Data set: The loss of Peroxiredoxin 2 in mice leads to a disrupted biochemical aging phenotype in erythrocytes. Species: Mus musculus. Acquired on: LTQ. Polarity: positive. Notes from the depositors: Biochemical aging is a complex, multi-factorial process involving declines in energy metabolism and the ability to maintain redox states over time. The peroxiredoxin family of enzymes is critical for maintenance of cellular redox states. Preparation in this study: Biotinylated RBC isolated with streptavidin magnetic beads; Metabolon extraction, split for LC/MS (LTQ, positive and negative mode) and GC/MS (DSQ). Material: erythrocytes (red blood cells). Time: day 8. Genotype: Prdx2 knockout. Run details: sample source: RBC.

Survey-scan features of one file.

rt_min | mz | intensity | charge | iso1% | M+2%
4.21 | 810.9 | 5.5e4 | 1 | 57 | 23
4.21 | 229.1 | 4.7e4 | - | - | -
4.21 | 273.2 | 4.4e4 | - | - | -
4.21 | 329.2 | 3.4e4 | - | - | -
4.21 | 261.1 | 2.6e4 | - | - | -
4.21 | 331.2 | 2.5e4 | - | - | -
4.21 | 392.2 | 2.5e4 | - | - | -
4.21 | 359.4 | 2.5e4 | - | - | -
4.21 | 242.1 | 2.4e4 | - | - | -
4.21 | 259.1 | 2.2e4 | - | - | -
4.21 | 453.5 | 2.0e4 | - | - | -
4.21 | 447.3 | 1.6e4 | - | - | -
4.21 | 431.4 | 1.5e4 | - | - | -
4.21 | 433.3 | 1.5e4 | 1 | 43 | -
4.21 | 390.4 | 1.4e4 | - | - | -
4.21 | 523.8 | 1.1e4 | - | - | -
4.21 | 337.3 | 1.1e4 | - | - | -
4.21 | 804.6 | 1.0e4 | - | - | -
4.21 | 509.2 | 1.0e4 | - | - | -
4.22 | 249.2 | 1.9e4 | - | - | -
4.22 | 335.5 | 1.1e4 | - | - | -
4.22 | 668.8 | 1.4e4 | - | - | -
4.22 | 375.0 | 1.1e4 | - | - | -
4.23 | 591.0 | 6.8e4 | 1 | 52 | -
4.23 | 402.4 | 1.3e4 | - | - | -
4.23 | 359.1 | 1.2e4 | - | - | -
4.24 | 671.8 | 5.9e4 | 1 | 24 | 12
4.24 | 671.2 | 5.7e4 | - | - | -
4.24 | 593.0 | 4.7e4 | 1 | 22 | -
4.24 | 590.4 | 3.7e4 | - | - | -
4.24 | 372.9 | 3.5e4 | - | - | -
4.24 | 450.0 | 2.5e4 | - | - | -
4.24 | 489.8 | 1.6e4 | - | - | -
4.24 | 493.4 | 1.4e4 | - | - | -
4.24 | 687.4 | 1.2e4 | - | - | -
4.24 | 476.0 | 1.1e4 | - | - | -
4.24 | 415.2 | 1.1e4 | - | - | -
4.24 | 464.4 | 2.6e4 | 1 | 23 | -
4.24 | 455.2 | 2.0e4 | - | - | -
4.24 | 456.1 | 1.6e4 | 1 | 42 | -
